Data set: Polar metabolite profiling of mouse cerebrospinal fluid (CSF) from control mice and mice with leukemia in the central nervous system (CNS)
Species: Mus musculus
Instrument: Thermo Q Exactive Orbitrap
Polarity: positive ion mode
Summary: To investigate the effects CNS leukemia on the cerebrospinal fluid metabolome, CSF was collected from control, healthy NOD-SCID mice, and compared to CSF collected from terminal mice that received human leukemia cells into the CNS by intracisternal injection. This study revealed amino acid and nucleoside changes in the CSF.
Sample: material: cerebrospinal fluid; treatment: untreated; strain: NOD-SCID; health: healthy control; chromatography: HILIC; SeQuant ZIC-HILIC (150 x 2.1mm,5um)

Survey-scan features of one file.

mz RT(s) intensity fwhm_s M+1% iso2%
74.096 440 2.2e7 13 - -
163.107 440 3.6e6 13 - -
205.118 441 9.9e6 21 11 -
454.275 441 3.1e6 19 - -
122.085 443 2.4e7 21 - -
122.087 443 1.3e7 21 - -
122.067 443 3.4e6 17 - -
122.076 445 4.0e7 19 - -
122.074 445 6.9e6 21 - -
122.072 445 5.0e6 16 - -
187.107 445 3.3e6 25 - -
122.081 446 5.5e9 16 4 1
104.070 446 2.9e8 13 0 -
123.084 446 2.5e8 14 1 1
251.140 446 5.5e7 17 8 -
105.074 446 1.4e7 19 10 -
250.144 446 1.3e7 16 6 35
247.092 446 6.8e6 21 - -
333.168 446 6.6e6 25 - -
171.113 446 6.6e6 24 - -
188.139 448 1.7e7 17 8 -
176.091 448 1.2e7 51 - -
122.118 448 6.8e6 14 - -
134.081 448 3.8e6 30 - -
122.044 449 1.0e7 13 - -
122.090 449 5.9e6 16 - -
122.071 449 5.3e6 16 - -
148.077 449 3.1e6 35 - -
122.116 451 1.0e7 16 - -
392.135 451 6.8e6 13 15 -
223.128 453 8.0e6 21 - -
106.086 453 7.3e6 5 - -
104.070 454 1.5e8 8 - -
182.081 454 8.9e6 14 8 -
123.087 456 4.1e6 14 - -
151.086 456 3.1e6 21 - -
74.096 457 3.5e7 10 - -
184.060 457 2.3e7 21 9 -
192.108 457 8.5e6 13 - -
236.093 457 5.5e6 19 9 -
